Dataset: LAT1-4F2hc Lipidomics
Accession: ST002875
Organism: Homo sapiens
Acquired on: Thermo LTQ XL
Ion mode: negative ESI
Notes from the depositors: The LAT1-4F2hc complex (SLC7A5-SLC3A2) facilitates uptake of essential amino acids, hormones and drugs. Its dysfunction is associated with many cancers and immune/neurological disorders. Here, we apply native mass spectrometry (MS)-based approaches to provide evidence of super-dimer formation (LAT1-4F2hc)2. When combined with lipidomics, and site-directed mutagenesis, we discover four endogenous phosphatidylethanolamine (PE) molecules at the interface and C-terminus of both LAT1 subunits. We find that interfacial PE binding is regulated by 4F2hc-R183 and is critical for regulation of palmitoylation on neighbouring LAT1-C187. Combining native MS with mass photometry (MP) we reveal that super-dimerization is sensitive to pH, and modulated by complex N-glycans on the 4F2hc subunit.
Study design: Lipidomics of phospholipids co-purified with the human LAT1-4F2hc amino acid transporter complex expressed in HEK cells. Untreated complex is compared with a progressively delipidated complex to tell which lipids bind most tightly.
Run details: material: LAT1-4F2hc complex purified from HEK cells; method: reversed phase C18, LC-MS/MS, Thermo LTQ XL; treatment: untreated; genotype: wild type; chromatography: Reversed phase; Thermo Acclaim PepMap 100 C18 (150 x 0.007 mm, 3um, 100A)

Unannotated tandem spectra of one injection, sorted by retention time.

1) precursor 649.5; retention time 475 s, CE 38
531.1 2
576.4 7
606.3 100
611.2 3
613.3 4
620.3 5

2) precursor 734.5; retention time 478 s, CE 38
500.7 6
502.6 21
504.6 12
558.6 7
560.6 49
562.6 40
616.6 8
618.5 75
619.9 19
620.6 100
676.5 10
678.4 37
700.3 2

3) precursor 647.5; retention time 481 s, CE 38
266.9 10
268.7 14
270.8 11
429.3 11
430.5 10
502.6 31
529.0 11
530.1 7
531.2 37
532.4 8
562.7 25
588.5 7
589.6 8
609.1 12
610.7 24
611.3 100
612.2 20
632.1 9

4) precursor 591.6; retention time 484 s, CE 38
269.0 9
270.7 7
386.6 5
388.8 8
412.0 4
446.7 8
473.8 12
506.3 8
507.0 6
522.5 8
531.4 51
532.5 22
533.5 21
553.3 100
554.4 21
555.5 28
556.3 12
570.9 6

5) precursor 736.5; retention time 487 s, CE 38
500.8 2
502.7 9
504.7 20
506.6 9
560.6 18
562.5 44
563.8 2
564.7 23
618.5 17
620.5 100
622.5 97
678.4 16
680.4 23

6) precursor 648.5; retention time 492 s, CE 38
266.8 14
268.8 59
270.9 32
500.9 11
504.8 27
512.6 11
531.2 46
532.4 25
562.8 13
580.6 31
589.5 12
599.4 25
605.1 15
610.1 30
611.3 67
612.2 100
613.2 64
629.4 11

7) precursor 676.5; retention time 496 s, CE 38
556.6 2
558.5 46
560.6 100
638.3 4
640.2 4
658.0 3

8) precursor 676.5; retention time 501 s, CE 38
558.6 9
560.6 80
562.6 100
642.1 3

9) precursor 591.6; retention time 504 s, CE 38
211.0 4
270.8 13
356.9 5
474.1 5
475.4 6
506.6 21
522.6 6
531.3 40
532.7 14
533.6 25
534.3 5
548.2 4
553.3 100
554.3 24
555.4 38
556.3 5
560.6 4
571.0 5

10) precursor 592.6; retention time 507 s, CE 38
270.8 21
273.0 13
359.0 17
386.7 15
466.6 13
476.1 16
517.4 14
523.8 14
524.8 72
532.3 77
533.4 14
535.3 73
553.9 24
554.5 77
555.4 22
556.1 100
557.2 25
573.0 27

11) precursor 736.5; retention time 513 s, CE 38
500.6 8
502.7 16
504.5 5
558.6 8
560.6 29
562.7 33
616.5 5
617.9 7
618.5 59
620.5 100
676.4 6
678.5 23

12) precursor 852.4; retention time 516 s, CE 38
733.7 3
734.4 2
756.6 2
791.9 5
792.5 26
794.5 100
814.3 5
816.2 4
822.5 17
823.5 14
827.6 2
837.0 10
842.6 9
843.6 3

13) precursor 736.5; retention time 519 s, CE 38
500.7 9
502.6 21
504.7 10
558.6 11
560.6 41
562.5 32
616.4 3
618.5 67
620.5 100
673.5 3
676.4 7
678.4 37
700.3 4

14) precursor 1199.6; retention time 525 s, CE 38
1163.0 12
1163.6 100

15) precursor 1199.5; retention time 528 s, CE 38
1163.5 100

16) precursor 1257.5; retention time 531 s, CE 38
1163.7 10
1185.4 2
1199.6 8
1221.4 100

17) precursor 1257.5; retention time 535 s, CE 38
1163.6 11
1185.5 4
1199.5 10
1221.4 100

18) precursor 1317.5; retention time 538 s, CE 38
1026.3 7
1028.2 7
1084.3 10
1163.5 56
1164.6 19
1165.6 19
1199.5 100
1200.5 57
1201.5 61
1202.1 52
1238.4 7
1258.1 6
1259.7 22
1260.3 12
1279.2 13
1280.3 30
1281.4 48
1298.6 10

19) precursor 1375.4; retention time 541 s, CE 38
1163.5 3
1199.5 3
1221.4 16
1222.5 9
1223.4 7
1257.9 4
1258.6 7
1259.5 4
1301.5 6
1302.3 4
1303.3 5
1318.1 3
1337.2 42
1338.3 80
1339.2 100
1346.1 6
1347.0 7
1356.7 4

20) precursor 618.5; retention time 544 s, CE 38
268.9 3
270.9 2
500.7 6
502.6 36
504.1 6
504.7 38
560.5 40
562.6 100
612.4 3

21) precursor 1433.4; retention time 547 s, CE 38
1163.6 9
1164.6 8
1199.5 15
1200.5 21
1201.7 7
1315.2 4
1316.0 4
1316.7 3
1339.6 4
1360.3 3
1361.1 4
1375.0 3
1392.9 4
1395.2 32
1396.3 93
1397.3 100
1404.7 3
1413.9 8

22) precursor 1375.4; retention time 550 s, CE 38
1163.6 5
1199.8 9
1200.8 3
1201.6 4
1221.5 12
1222.5 13
1223.4 5
1257.2 3
1258.2 7
1259.2 7
1301.3 7
1302.4 7
1303.6 6
1337.3 36
1338.3 89
1339.3 100
1346.0 8
1357.0 6

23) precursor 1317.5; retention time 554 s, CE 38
1084.2 3
1163.6 55
1164.5 25
1165.5 15
1199.5 100
1200.5 57
1201.5 70
1202.2 13
1257.5 2
1260.1 11
1279.3 24
1280.4 32
1281.4 46
1299.3 3

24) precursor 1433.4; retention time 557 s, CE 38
1163.7 10
1164.6 5
1165.5 4
1199.5 21
1200.6 20
1201.7 12
1316.2 2
1395.0 9
1396.2 85
1397.2 100
1414.3 3

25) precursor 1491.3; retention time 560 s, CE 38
1199.5 4
1200.7 4
1201.6 3
1221.4 2
1222.5 4
1224.5 2
1338.2 5
1339.3 10
1340.3 7
1341.5 3
1376.1 3
1419.3 7
1420.3 6
1421.3 5
1454.4 23
1455.3 28
1456.2 100
1457.3 55

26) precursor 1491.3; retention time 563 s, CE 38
1199.6 3
1221.6 7
1257.3 2
1337.3 9
1338.6 6
1339.4 5
1374.2 3
1375.2 3
1417.2 4
1418.2 8
1419.2 10
1453.2 26
1454.3 60
1455.2 100

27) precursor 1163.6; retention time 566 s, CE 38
803.4 4
821.4 22
822.5 2
839.5 18
983.5 100
984.5 11
1001.5 63
1002.5 8
1145.4 3

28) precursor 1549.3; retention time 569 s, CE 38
1163.5 8
1164.6 5
1199.2 4
1200.3 7
1201.2 3
1396.2 3
1397.3 5
1398.3 4
1476.3 4
1477.2 6
1478.2 7
1479.2 8
1512.1 11
1513.1 34
1514.2 100
1515.2 78
1532.5 10
1533.6 4

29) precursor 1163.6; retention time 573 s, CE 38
803.5 4
821.5 25
822.5 2
839.5 17
983.5 100
984.6 8
1001.5 64
1002.5 6

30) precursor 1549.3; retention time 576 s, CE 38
1163.5 7
1164.6 7
1199.5 7
1200.5 8
1201.5 4
1396.3 4
1397.2 6
1398.3 5
1477.4 7
1478.3 8
1479.2 8
1512.1 19
1513.4 50
1514.3 100
1515.2 80
1531.3 3
1532.4 12
1533.3 5

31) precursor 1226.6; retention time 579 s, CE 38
1163.5 100
1165.5 5
1187.6 3

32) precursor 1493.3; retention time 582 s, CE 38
1199.4 5
1200.5 4
1221.5 4
1222.5 5
1223.7 4
1337.7 3
1338.5 3
1339.3 6
1340.4 6
1341.3 4
1376.2 4
1419.4 5
1420.3 7
1421.3 9
1454.2 17
1455.4 48
1456.3 100
1457.3 76

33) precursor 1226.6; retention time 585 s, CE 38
1163.6 100
1165.6 5
1187.5 4

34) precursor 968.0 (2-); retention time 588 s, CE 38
558.8 18
560.7 22
562.7 11
676.4 14
732.4 14
734.4 77
736.4 46
792.3 33
794.5 33
950.5 8
1199.5 100
1200.6 39
1201.5 27
1202.5 10
1840.2 11
1841.0 21
1841.8 14
1842.8 18

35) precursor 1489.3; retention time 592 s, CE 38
1163.7 3
1199.4 5
1221.4 6
1222.4 2
1223.4 2
1258.5 2
1337.4 10
1338.3 9
1339.3 11
1373.1 2
1374.3 4
1375.3 3
1417.2 7
1418.4 9
1419.3 11
1453.4 36
1454.4 99
1455.3 100

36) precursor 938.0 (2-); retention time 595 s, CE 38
558.7 17
560.7 34
674.5 16
676.4 53
678.5 47
823.7 20
873.4 21
902.3 16
903.3 100
919.7 15
920.6 31
1163.7 15
1199.4 61
1200.4 69
1201.5 37
1317.2 17
1782.7 23
1783.6 15

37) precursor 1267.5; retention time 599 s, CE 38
554.8 26
1204.6 31
1207.6 57
1222.7 100
1228.8 75
1231.7 66
1249.0 50

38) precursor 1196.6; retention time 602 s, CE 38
719.5 10
807.1 14
1015.2 18
1016.9 11
1025.6 16
1034.6 28
1130.8 14
1134.1 21
1139.8 33
1157.8 23
1159.2 22
1159.8 24
1160.8 51
1161.7 11
1166.3 37
1177.7 98
1178.7 100
1179.7 11

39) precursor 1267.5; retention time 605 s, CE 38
1033.1 15
1190.7 21
1200.4 20
1204.8 20
1208.7 21
1222.7 48
1223.5 100
1231.2 96
1232.0 14
1248.5 22
1249.6 30

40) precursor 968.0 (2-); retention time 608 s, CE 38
558.6 13
560.7 14
676.4 14
732.4 17
734.5 85
735.9 10
736.5 42
792.4 26
794.4 59
931.2 11
1199.5 100
1200.5 38
1201.5 34
1202.4 9
1840.2 14
1841.0 27
1842.0 18
1842.8 27

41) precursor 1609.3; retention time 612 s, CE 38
1163.7 4
1164.8 3
1199.2 5
1200.1 8
1201.3 3
1455.3 6
1456.7 3
1533.8 4
1535.2 8
1536.2 13
1537.2 6
1570.0 9
1571.1 24
1572.1 90
1573.2 100
1589.7 6
1590.5 12
1591.2 3

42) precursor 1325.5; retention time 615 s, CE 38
1001.6 40
1122.5 59
1145.5 56
1163.6 100
1164.7 89
1206.2 33
1208.0 38
1209.7 61
1210.3 42
1212.3 32
1230.6 64
1258.0 47
1264.3 59
1265.7 48
1267.0 50
1268.0 98
1287.0 42
1291.2 46

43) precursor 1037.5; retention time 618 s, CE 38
1001.5 100
1002.6 18

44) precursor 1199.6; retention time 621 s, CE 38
1163.6 100

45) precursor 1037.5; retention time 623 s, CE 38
1001.5 100
1002.6 18

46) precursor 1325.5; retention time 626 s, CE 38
983.5 35
1001.1 12
1036.2 11
1122.4 40
1145.7 59
1163.6 100
1164.6 64
1165.8 24
1204.3 13
1210.1 17
1212.3 35
1213.3 17
1230.6 45
1231.4 16
1258.0 11
1264.4 57
1265.4 42
1267.7 11

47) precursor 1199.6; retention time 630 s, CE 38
1163.6 100

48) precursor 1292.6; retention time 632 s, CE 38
1170.8 17
1171.6 100

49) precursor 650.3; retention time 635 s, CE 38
576.4 7
582.6 2
606.3 100
607.4 19
620.3 5

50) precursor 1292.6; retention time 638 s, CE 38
1170.8 34
1171.6 100

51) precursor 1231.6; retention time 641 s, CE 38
1163.5 66
1167.5 7
1185.5 100
1194.8 2
1195.7 3

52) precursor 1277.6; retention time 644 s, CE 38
1097.2 2
1115.8 3
1163.5 100
1209.6 2
1241.4 3
1262.0 2

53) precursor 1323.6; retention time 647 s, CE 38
1050.7 9
1051.6 11
1095.6 5
1121.3 82
1135.3 4
1151.4 4
1163.0 8
1163.6 100
1207.6 5
1211.2 80
1225.5 3
1227.6 5
1229.0 12
1229.6 78
1263.5 93
1265.1 8
1265.8 8
1287.5 3

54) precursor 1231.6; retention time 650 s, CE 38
1163.6 69
1167.6 15
1185.5 100
1192.6 6
1193.8 3
1194.7 6
1195.7 3

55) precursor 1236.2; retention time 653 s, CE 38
910.9 21
1001.9 17
1055.2 35
1055.9 31
1073.7 63
1074.5 22
1167.5 58
1175.7 55
1177.1 47
1177.9 38
1178.8 24
1189.6 100
1197.9 28
1198.7 47
1199.4 88
1200.5 71
1217.3 30
1219.9 25

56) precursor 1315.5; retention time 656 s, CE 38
1163.6 62
1164.6 40
1165.6 16
1199.5 93
1200.5 100
1201.5 69
1223.7 2
1227.3 3
1259.5 12
1278.5 2
1279.4 26
1280.4 47
1281.3 71

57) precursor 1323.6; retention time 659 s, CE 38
1050.4 6
1051.5 14
1095.4 7
1107.3 3
1120.8 7
1121.5 60
1163.6 100
1164.6 4
1203.4 3
1207.4 5
1210.9 18
1211.5 41
1227.5 3
1229.5 79
1263.4 72
1265.4 17
1285.3 3
1287.6 3

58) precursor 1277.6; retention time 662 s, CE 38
952.8 2
1096.5 3
1097.4 5
1114.6 4
1115.7 9
1163.7 100
1239.4 8
1240.7 7
1241.5 7
1258.4 2

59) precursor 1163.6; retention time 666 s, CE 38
803.5 4
821.5 24
839.5 18
983.5 100
984.5 9
1001.5 61
1002.5 6

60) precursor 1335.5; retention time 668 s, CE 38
993.8 21
1155.5 48
1171.4 21
1173.7 81
1209.8 26
1213.5 34
1261.7 37
1266.7 55
1267.6 41
1277.5 49
1291.8 28
1296.6 25
1297.3 45
1298.6 45
1299.6 52
1317.1 100
1320.9 27
1322.3 37

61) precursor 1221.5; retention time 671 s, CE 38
1163.5 100
1185.5 41

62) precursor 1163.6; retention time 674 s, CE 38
803.4 5
821.5 25
822.5 2
839.5 17
909.5 2
983.5 100
984.6 10
1001.5 62
1002.5 7

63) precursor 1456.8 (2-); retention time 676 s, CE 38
1316.2 2
1336.2 5
1351.2 34
1358.2 12
1364.5 7
1373.2 100
1380.1 3
1386.4 6
1394.7 9
1395.3 66
1416.6 5
1417.2 49
1439.3 9

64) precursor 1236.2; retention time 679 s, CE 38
893.6 6
911.6 4
1055.5 18
1056.4 10
1073.5 17
1074.6 5
1165.6 4
1167.0 9
1167.7 73
1175.5 16
1177.4 39
1178.6 9
1187.5 6
1189.0 29
1189.7 100
1197.6 22
1199.6 50
1200.6 4

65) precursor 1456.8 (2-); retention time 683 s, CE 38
1336.2 6
1342.5 2
1350.7 5
1351.3 30
1358.2 11
1364.4 7
1373.3 100
1380.2 3
1386.4 5
1395.2 77
1416.7 8
1417.3 46
1439.1 9

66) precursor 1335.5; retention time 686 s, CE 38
845.4 17
1011.4 21
1087.8 14
1155.7 44
1164.6 21
1165.9 33
1173.7 100
1213.6 14
1215.0 47
1218.6 14
1266.8 80
1267.7 63
1275.9 34
1276.6 21
1297.7 30
1298.9 24
1299.9 25
1317.0 60

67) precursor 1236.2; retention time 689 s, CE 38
893.5 5
911.7 5
1054.9 4
1055.6 21
1056.7 9
1073.6 14
1074.6 6
1165.7 5
1166.8 9
1167.6 59
1175.6 5
1177.5 21
1178.6 7
1187.6 6
1189.5 100
1190.3 4
1197.5 9
1199.5 26

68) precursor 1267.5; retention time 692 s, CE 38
907.1 16
925.6 9
965.3 47
983.7 13
1029.1 8
1086.7 15
1087.6 92
1104.3 11
1105.6 33
1145.2 95
1145.8 80
1204.6 8
1207.5 100
1208.6 59
1209.7 54
1229.6 13
1231.3 24
1249.2 11

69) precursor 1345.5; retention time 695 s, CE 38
906.4 14
1182.3 17
1183.7 19
1185.7 35
1221.8 100
1222.6 42
1228.3 20
1229.7 21
1276.5 23
1285.7 16
1301.7 13
1306.2 32
1307.3 54
1308.6 39
1309.3 25
1320.8 19
1323.2 20
1326.4 15

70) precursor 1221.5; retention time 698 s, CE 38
1163.6 100
1185.5 40

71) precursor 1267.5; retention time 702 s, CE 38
943.9 7
965.6 30
983.5 22
1001.6 9
1086.9 21
1087.6 100
1105.0 14
1105.7 45
1145.5 87
1165.5 5
1206.6 5
1207.6 36
1208.4 27
1209.5 61
1231.6 13
1249.2 10
1249.9 10
1252.7 7

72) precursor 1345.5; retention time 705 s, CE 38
1027.5 15
1164.6 17
1165.7 13
1221.5 91
1222.5 100
1225.4 16
1229.7 23
1239.6 12
1285.7 22
1287.5 26
1307.0 59
1307.9 35
1309.7 52
1330.1 21

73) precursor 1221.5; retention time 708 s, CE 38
1163.6 100
1185.5 41

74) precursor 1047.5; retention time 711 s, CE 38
1001.5 100
